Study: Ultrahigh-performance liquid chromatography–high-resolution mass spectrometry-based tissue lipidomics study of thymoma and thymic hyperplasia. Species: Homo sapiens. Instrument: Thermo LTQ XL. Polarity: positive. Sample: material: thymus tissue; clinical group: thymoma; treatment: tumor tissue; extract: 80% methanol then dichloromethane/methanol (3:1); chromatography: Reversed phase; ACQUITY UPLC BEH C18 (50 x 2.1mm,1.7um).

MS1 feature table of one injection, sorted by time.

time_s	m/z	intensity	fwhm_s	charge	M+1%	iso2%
79	282.260	8.1e3	11	-	-	-
79	985.639	8.0e3	4	-	-	-
79	299.312	7.9e3	11	-	-	-
79	198.694	6.7e3	12	-	-	-
79	198.699	6.6e3	10	-	-	-
79	984.609	6.1e3	5	-	-	-
79	798.486	5.6e3	7	-	-	-
80	682.517	5.4e4	7	1	31	-
80	966.788	2.3e4	5	1	56	-
80	963.788	2.2e4	6	1	70	-
80	282.293	2.1e4	9	-	-	-
80	563.508	2.1e4	5	-	-	-
80	282.266	2.1e4	8	-	-	-
80	686.570	1.7e4	6	1	47	-
80	273.493	1.5e4	13	-	-	-
80	198.690	1.5e4	9	-	-	-
80	424.280	1.4e4	5	-	-	-
80	634.534	1.3e4	6	1	61	-
80	587.537	1.1e4	9	-	-	-
80	282.299	9.7e3	9	-	-	-
80	513.887	9.6e3	10	-	-	-
80	534.353	9.6e3	8	-	-	-
80	667.595	9.0e3	9	1	58	-
80	122.080	8.6e3	8	-	-	-
80	340.393	8.0e3	6	-	-	-
80	472.356	7.9e3	18	-	-	-
80	913.750	7.5e3	6	1	70	-
80	1012.802	6.9e3	5	-	-	-
80	1051.763	6.4e3	6	-	-	-
80	621.768	5.9e3	8	-	-	-
80	244.191	6.6e4	11	1	7	-
80	920.685	6.3e4	6	1	42	-
80	1198.023	3.6e4	6	1	76	-
80	408.307	2.7e4	10	1	23	-
80	458.304	2.5e4	16	1	19	-
80	196.804	2.1e4	4	-	-	-
80	707.499	1.8e4	6	1	51	-
80	691.526	1.8e4	6	1	46	-
80	364.341	1.5e4	6	-	-	-
80	625.532	1.5e4	7	1	41	-
80	685.516	1.4e4	6	1	42	-
80	386.325	1.4e4	6	-	-	-
80	348.310	1.2e4	7	-	-	-
80	963.637	1.2e4	6	1	88	-
80	532.225	1.1e4	17	-	-	-
80	401.246	1.1e4	9	-	-	-
80	592.418	1.1e4	10	-	-	-
80	916.752	1.0e4	5	-	-	-
80	437.192	9.2e3	10	-	-	-
80	369.310	8.6e3	6	-	-	-
80	590.567	7.2e3	8	-	-	-
80	941.614	6.6e3	5	-	-	-
80	704.499	5.8e3	8	-	-	-
81	626.409	3.6e4	7	1	32	-
81	296.294	2.3e4	11	1	18	-
81	469.359	1.6e4	7	2	45	-
81	607.093	1.0e4	8	3	84	-
81	897.586	9.3e3	5	-	-	-
82	876.659	7.7e4	6	1	40	10
82	879.609	1.8e4	7	2	75	-
82	901.621	9.6e3	8	1	51	-
82	409.182	8.9e3	6	-	-	-
82	546.435	7.1e3	7	-	-	-
82	406.327	7.0e3	11	-	-	-
83	308.294	1.8e4	9	-	-	-
83	589.564	1.6e4	9	-	-	-
83	592.752	9.5e3	5	3	63	-
83	853.560	7.5e3	4	-	-	-
83	320.315	6.1e3	8	-	-	-
84	577.742	1.2e4	7	3	104	-
84	431.383	7.7e3	7	-	-	-
85	835.583	2.5e4	7	2	95	-
85	857.595	1.5e4	8	2	149	-
85	563.067	1.4e4	7	3	86	-
85	549.060	8.3e3	6	-	-	-
86	548.391	1.5e4	5	3	84	-
87	460.268	3.1e4	19	1	24	-
87	813.569	2.6e4	7	2	95	-
87	172.133	1.6e4	94	-	-	-
87	196.810	1.1e4	13	-	-	-
87	341.315	5.7e3	19	-	-	-
88	791.558	4.5e4	7	2	72	-
88	558.435	1.4e4	6	1	31	-
88	656.224	1.3e4	6	1	45	23
88	533.717	1.2e4	7	3	87	-
88	814.620	6.3e3	6	1	56	-
89	510.390	2.5e4	7	1	22	-
89	512.174	2.2e4	5	1	19	41
89	426.465	1.6e4	6	-	-	-
89	466.109	9.5e3	7	-	-	-
89	429.403	9.0e3	24	-	-	-
89	467.117	8.2e3	6	-	-	-
90	769.545	6.0e4	6	2	76	-
90	130.158	3.6e4	24	-	-	-
90	162.112	2.2e4	18	-	-	-
90	519.041	8.6e3	6	3	69	-
91	435.393	2.4e4	9	1	20	-
91	540.508	1.7e4	11	1	29	-
91	466.327	1.7e4	9	1	22	-
91	482.418	1.1e4	8	1	26	-
